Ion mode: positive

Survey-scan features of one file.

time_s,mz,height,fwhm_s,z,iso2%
254,130.969,3.9e1,11,-,-
254,592.262,2.2e1,4,-,-
255,168.069,2.9e1,3,-,-
255,111.984,1.1e1,2,-,-
255,114.974,8.8e0,3,-,-
257,1189.338,4.8e1,3,-,-
257,594.727,3.8e1,3,-,-
257,1211.311,2.9e1,3,-,-
257,533.176,4.3e1,5,-,-
257,1837.411,4.2e1,3,-,-
257,529.051,2.8e1,4,-,-
257,633.120,2.5e1,6,-,-
257,1240.266,1.3e1,2,-,-
258,346.229,2.8e1,3,-,-
258,151.040,1.2e1,9,-,-
259,143.109,1.4e1,3,-,-
259,159.963,9.1e0,4,-,-
260,171.990,7.1e0,3,-,-
261,130.972,5.0e1,3,-,-
261,186.962,3.1e1,14,-,-
261,112.016,1.3e1,5,-,-
261,155.000,1.2e1,6,-,-
262,608.964,3.1e1,4,-,-
262,147.048,2.0e1,3,-,-
262,537.224,1.3e1,5,-,-
263,1514.413,5.5e1,3,-,-
263,337.064,5.4e1,3,-,-
263,105.035,3.8e1,3,-,-
263,665.086,2.1e1,5,-,-
263,536.244,5.6e1,4,-,-
263,771.216,5.4e1,5,-,-
263,141.960,3.5e1,4,-,-
263,799.150,2.7e1,3,-,-
264,143.110,2.3e1,2,-,-
264,377.091,1.1e1,3,-,-
264,320.086,2.0e1,4,-,-
265,1465.321,4.8e1,4,-,-
265,1249.359,3.2e1,3,-,-
265,1627.374,1.4e1,4,-,-
265,724.085,1.0e1,5,-,-
265,785.192,4.5e1,4,-,-
265,788.979,2.7e1,5,-,-
265,1250.378,1.1e1,3,-,-
267,802.179,1.9e1,3,-,-
267,112.016,1.7e1,4,-,-
267,796.918,1.4e1,4,-,-
267,804.435,2.2e1,7,-,-
267,145.938,8.3e0,11,-,-
268,600.271,2.0e1,5,-,-
268,158.010,1.0e1,8,-,-
268,578.184,1.6e1,3,-,-
269,111.984,2.0e1,5,-,-
269,182.975,1.4e1,6,-,-
269,593.155,4.3e1,3,-,-
270,536.235,3.7e1,3,-,-
270,843.211,1.1e1,4,-,-
270,130.967,4.4e1,10,-,-
271,577.158,4.3e1,3,-,-
271,110.020,1.0e1,8,-,-
271,777.081,3.9e1,4,-,-
271,738.095,1.1e1,5,-,-
271,507.111,9.2e0,5,-,-
272,147.048,1.5e1,5,-,-
273,130.971,4.2e1,4,-,-
273,496.221,5.4e1,4,-,-
274,497.225,3.7e1,2,-,-
274,171.996,1.3e1,4,-,-
274,577.170,5.6e1,4,-,-
275,100.510,9.1e0,5,-,-
276,113.966,5.1e1,26,-,-
276,302.215,4.9e1,3,-,-
276,316.230,4.5e1,4,-,-
276,186.961,3.8e1,15,-,-
276,111.982,1.4e1,5,-,-
276,128.956,4.5e1,17,-,-
277,461.777,2.7e1,3,-,-
277,114.972,1.0e1,6,-,-
277,363.152,4.7e1,3,-,-
277,356.236,4.3e1,3,-,-
277,145.936,8.1e0,6,-,-
278,163.136,4.8e1,3,-,-
278,437.998,4.3e1,3,-,-
279,611.164,3.1e1,4,-,-
279,594.158,5.0e1,4,-,-
279,469.249,2.2e1,2,-,-
279,158.005,1.3e1,8,-,-
280,670.189,4.6e1,3,-,-
280,756.331,1.6e1,4,-,-
280,649.276,8.1e0,3,-,-
280,609.201,5.0e1,6,-,-
281,756.344,1.6e1,4,-,-
281,790.225,1.4e1,3,-,-
281,111.982,1.3e1,4,-,-
281,540.250,4.7e1,3,-,-
282,313.152,3.2e1,4,-,-
282,584.237,3.0e1,3,-,-
282,608.380,1.6e1,4,-,-
282,637.196,1.1e1,4,-,-
283,316.057,2.7e1,4,-,-
283,100.514,8.7e0,5,-,-
283,127.038,8.1e0,3,-,-
283,754.252,2.6e1,4,-,-
284,112.969,9.1e0,7,-,-
284,130.969,4.7e1,17,-,-
284,438.003,3.1e1,3,-,-
284,964.284,1.1e1,3,-,-
285,111.021,4.1e1,26,-,-
285,139.987,1.1e1,5,-,-
286,145.933,1.0e1,4,-,-
286,579.188,1.1e1,4,-,-
286,100.510,1.1e1,5,-,-
287,325.111,1.7e1,4,-,-
287,139.993,8.1e0,5,-,-
287,186.964,4.2e1,12,-,-
287,802.252,4.0e1,3,-,-
287,787.209,3.0e1,5,-,-
288,112.019,1.7e1,10,-,-
288,115.970,1.3e1,4,-,-
288,172.000,1.0e1,3,-,-
289,207.070,4.4e1,3,-,-
289,111.988,9.3e0,6,-,-
290,147.049,5.3e1,4,-,-
290,840.180,1.5e1,3,-,-
290,764.207,1.1e1,5,-,-
291,799.176,4.6e1,4,-,-
291,800.218,3.9e1,4,-,-
291,398.068,1.4e1,3,-,-
291,1574.453,1.3e1,3,-,-
292,1263.358,4.6e1,3,1,-
292,812.696,2.9e1,4,2,-
292,783.181,2.9e1,4,-,-
292,782.664,2.4e1,5,-,-
292,1594.370,5.6e1,4,1,79
292,1625.373,3.0e1,4,-,-
292,772.467,2.9e1,5,-,-
292,798.690,2.5e1,5,-,-
293,797.673,4.3e1,6,-,-
293,648.094,3.4e1,4,-,-
293,413.078,3.5e1,4,2,-
293,785.201,2.9e1,3,1,-
293,649.090,2.9e1,6,-,-
293,787.216,1.8e1,3,-,-
294,657.199,5.2e1,3,-,-
294,625.181,4.1e1,5,-,-
294,341.146,1.5e1,4,-,-
295,141.964,4.8e1,4,-,-
295,128.952,4.1e1,5,-,-
295,130.974,3.9e1,2,-,-
295,348.081,2.7e1,4,-,-
295,569.187,2.1e1,4,-,-
295,100.511,1.0e1,3,-,-
296,366.208,2.8e1,2,-,-
296,748.135,2.6e1,2,-,-
297,581.161,5.6e1,3,1,-
297,624.288,4.1e1,12,-,-
297,110.017,1.4e1,6,-,-
297,112.016,1.8e1,5,-,-
297,731.207,8.1e0,7,-,-
298,393.216,2.8e1,3,-,-
298,111.982,1.4e1,5,-,-
298,115.967,1.3e1,9,-,-
298,706.276,8.1e0,4,-,-
298,596.180,4.8e1,3,-,-
298,944.205,8.1e0,4,-,-
299,336.199,1.9e1,4,-,-
301,111.020,4.4e1,28,-,-
301,189.095,4.4e1,4,-,-
301,207.106,3.6e1,4,-,-
301,158.004,1.7e1,9,-,-
301,193.095,1.0e1,6,-,-
302,186.966,3.7e1,4,-,-
303,701.182,3.2e1,6,-,-
303,331.087,3.6e1,3,-,-
304,657.180,1.2e1,10,-,-
304,114.970,9.9e0,8,-,-
304,102.092,9.1e0,4,-,-
305,100.512,1.2e1,21,-,-
305,348.082,1.2e1,4,-,-
306,145.053,1.7e1,4,-,-
306,141.962,4.8e1,13,-,-
306,186.957,3.1e1,4,-,-
306,169.984,1.8e1,6,-,-
306,677.108,1.0e1,3,-,-
306,415.958,9.1e0,3,-,-
306,757.187,7.1e0,4,-,-
307,569.199,3.3e1,4,-,-
307,552.267,5.0e1,5,-,-
307,596.178,3.6e1,6,-,-
307,628.200,1.5e1,3,-,-
308,358.275,3.5e1,3,-,-
309,393.209,4.4e1,3,-,-
309,115.961,1.0e1,8,-,-
309,158.000,1.2e1,5,-,-
310,588.328,3.4e1,3,-,-
310,825.144,1.7e1,4,-,-
311,115.971,1.5e1,9,-,-
311,607.169,3.2e1,4,-,-
312,171.997,1.2e1,8,-,-
312,477.290,5.1e1,4,-,-
312,111.989,2.0e1,7,-,-
312,339.059,7.2e0,6,-,-
313,551.255,1.4e1,6,-,-
314,769.178,1.5e1,3,-,-
314,401.174,4.6e1,4,-,-
314,105.036,2.7e1,4,-,-
314,123.045,2.3e1,3,-,-
314,182.989,1.2e1,7,-,-
314,143.967,1.0e1,5,-,-
315,186.960,3.4e1,10,-,-
315,892.195,3.0e1,2,-,-
316,773.196,1.5e1,3,-,-
316,830.196,5.7e1,2,-,-
317,525.126,3.5e1,6,-,-
317,590.092,2.8e1,3,-,-
317,523.254,1.3e1,6,-,-
317,1532.318,2.6e1,3,-,-
318,593.075,2.1e1,4,-,-
318,546.059,1.6e1,4,-,-
318,1036.186,1.4e1,4,-,-
318,1284.755,1.1e1,3,-,-
318,757.200,4.9e1,6,-,-
319,636.046,1.4e1,4,-,-
319,211.100,1.5e1,3,-,-
320,1009.216,2.3e1,5,-,-
321,267.075,2.5e1,4,-,-
321,149.134,2.4e1,3,-,-
321,948.818,1.4e1,5,-,-
322,284.078,2.7e1,4,-,-
322,115.964,1.2e1,10,-,-
322,115.969,1.3e1,8,-,-
324,113.966,5.6e1,34,-,-
324,145.939,1.1e1,5,-,-
324,102.091,9.1e0,3,-,-
324,130.970,5.6e1,54,-,-
324,111.985,1.8e1,16,-,-
324,833.242,1.0e1,4,-,-
325,520.240,5.1e1,8,-,-
325,112.018,2.6e1,8,-,-
326,110.019,1.7e1,10,-,-
326,169.982,1.6e1,5,-,-
327,241.889,7.1e0,4,-,-
327,419.156,1.2e1,4,-,-
327,100.510,1.1e1,4,-,-
328,660.218,3.8e1,4,-,-
328,508.113,1.1e1,4,-,-
328,283.161,2.9e1,4,-,-
328,112.021,1.9e1,2,-,-
328,437.160,1.6e1,4,-,-
329,175.156,3.5e1,5,-,-
329,171.995,1.1e1,7,-,-
330,186.962,3.9e1,10,-,-
330,112.963,1.1e1,5,-,-
331,963.281,2.8e1,4,-,-
331,897.256,1.4e1,3,-,-
331,102.090,8.1e0,4,-,-
331,714.225,4.1e1,4,-,-
331,680.217,1.8e1,4,-,-
331,396.081,1.5e1,4,-,-
332,771.231,4.6e1,5,-,-
332,736.222,3.8e1,4,-,-
332,672.193,2.6e1,3,-,-
332,775.187,2.1e1,4,-,-
333,683.196,1.3e1,4,-,-
333,693.240,9.9e0,4,-,-
333,130.006,9.1e0,7,-,-
333,802.235,3.3e1,3,-,-
333,158.008,1.3e1,4,-,-
334,317.256,4.7e1,4,-,-
334,558.175,3.3e1,3,-,-
334,666.219,3.1e1,5,-,-
334,667.234,1.2e1,9,-,-
334,127.039,1.1e1,4,-,-
334,433.246,5.1e1,3,-,-
334,613.320,1.9e1,5,-,-
335,271.199,2.2e1,4,-,-
335,595.306,3.2e1,3,-,-
336,100.513,1.2e1,3,-,-
337,468.248,5.3e1,4,-,-
337,110.022,1.9e1,9,-,-
338,128.954,4.9e1,14,-,-
338,829.181,1.3e1,4,-,-
339,519.273,2.6e1,4,-,-
339,420.172,1.5e1,3,-,-
339,729.688,7.1e0,3,-,-
340,563.290,3.4e1,4,-,-
340,117.958,9.2e0,5,-,-
340,112.019,2.5e1,16,-,-
340,806.289,1.1e1,4,-,-
341,771.247,4.6e1,4,-,-
341,792.309,1.0e1,4,-,-
341,429.147,1.0e1,4,-,-
341,739.193,5.3e1,4,-,-
341,285.176,4.6e1,5,-,-
341,111.984,2.6e1,5,-,-
341,859.215,2.1e1,3,-,-
342,568.177,3.8e1,4,-,-
342,154.998,2.4e1,3,-,-
342,139.990,1.3e1,8,-,-
342,112.963,1.2e1,5,-,-
343,688.208,1.1e1,4,-,-
344,772.224,4.1e1,3,-,-
344,392.257,1.0e1,3,-,-
346,330.085,4.4e1,4,-,-
347,271.194,3.6e1,4,-,-
347,497.213,1.6e1,4,-,-
347,114.973,1.2e1,13,-,-
348,613.313,3.2e1,4,-,-
348,451.263,2.8e1,4,-,-
348,169.980,1.9e1,6,-,-
349,145.934,1.4e1,12,-,-
349,154.997,1.3e1,5,-,-
350,719.228,3.6e1,4,-,-
350,759.219,2.8e1,4,-,-
350,219.106,3.7e1,4,-,-
350,754.251,2.7e1,5,-,-
350,984.896,1.6e1,5,-,-
351,141.965,5.0e1,6,-,-
351,210.024,2.2e1,2,-,-
352,1572.065,2.9e1,3,-,-
352,112.015,2.9e1,8,-,-
352,773.251,8.1e0,5,-,-
353,233.990,3.1e1,4,-,-
353,1547.388,1.2e1,4,-,-
355,689.211,4.6e1,4,-,-
355,831.245,2.4e1,5,-,-
355,143.965,1.0e1,4,-,-
356,341.144,3.6e1,3,-,-
356,659.220,1.4e1,4,-,-
356,114.976,7.1e0,4,-,-
357,139.994,1.3e1,8,-,-
357,141.960,4.4e1,6,-,-
358,687.206,3.9e1,5,-,-
358,925.202,1.6e1,3,-,-
359,154.996,2.3e1,4,-,-
359,1491.135,2.1e1,4,-,-
359,158.011,1.3e1,5,-,-
360,186.963,4.8e1,9,-,-
361,141.966,5.2e1,6,-,-
361,111.986,2.2e1,12,-,-
361,149.958,8.1e0,4,-,-
362,115.967,1.3e1,3,-,-
362,469.118,4.8e1,5,-,-
362,353.093,3.4e1,8,-,-
362,599.137,3.3e1,4,-,-
363,128.954,5.5e1,23,-,-
363,719.222,2.3e1,2,-,-
364,775.216,5.5e1,7,-,-
364,141.960,4.3e1,5,-,-
365,671.204,5.4e1,3,-,-
365,672.217,2.3e1,4,-,-
365,971.299,1.0e1,3,-,-
365,595.192,7.2e0,3,-,-
366,331.085,4.3e1,8,-,-
366,241.888,7.1e0,3,-,-
366,393.085,2.4e1,2,-,-
366,528.308,1.2e1,4,-,-
366,303.891,9.1e0,5,-,-
367,761.195,2.5e1,5,-,-
367,110.021,1.9e1,8,-,-
367,629.146,4.8e1,4,-,-
368,117.965,7.2e0,7,-,-
369,128.954,5.3e1,19,-,-
369,866.283,8.1e0,3,-,-
370,102.096,7.9e0,8,-,-
370,186.963,4.1e1,5,-,-
370,139.992,1.7e1,6,-,-
370,241.883,1.0e1,4,-,-
371,172.000,2.1e1,6,-,-
371,111.520,9.1e0,6,-,-
371,792.304,8.1e0,4,-,-
371,477.142,1.3e1,4,-,-
372,801.237,1.8e1,5,-,-
372,823.346,5.0e1,4,-,-
372,143.962,1.4e1,4,-,-
373,659.202,3.0e1,3,1,-
373,447.234,9.1e0,4,-,-
373,771.213,8.1e0,5,-,-
373,110.020,2.5e1,22,-,-
373,115.966,1.9e1,9,-,-
373,102.089,8.1e0,6,-,-
374,342.318,3.3e1,6,-,-
374,158.003,1.8e1,8,-,-
374,100.506,1.5e1,3,-,-
374,177.059,1.1e1,3,-,-
375,141.961,5.6e1,8,-,-
375,1310.389,8.1e0,3,-,-
376,527.173,1.8e1,3,-,-
376,156.970,1.3e1,6,-,-
376,139.995,1.1e1,5,-,-
376,113.017,7.1e0,9,-,-
377,509.142,3.1e1,6,-,-
377,169.979,2.0e1,10,-,-
377,287.060,1.7e1,3,-,-
377,690.232,4.7e1,6,-,-
378,179.146,5.2e1,5,-,-
378,714.302,4.9e1,3,-,-
379,301.260,4.7e1,5,-,-
379,111.520,8.3e0,5,-,-
380,113.969,5.4e1,9,-,-
380,325.114,7.1e0,7,-,-
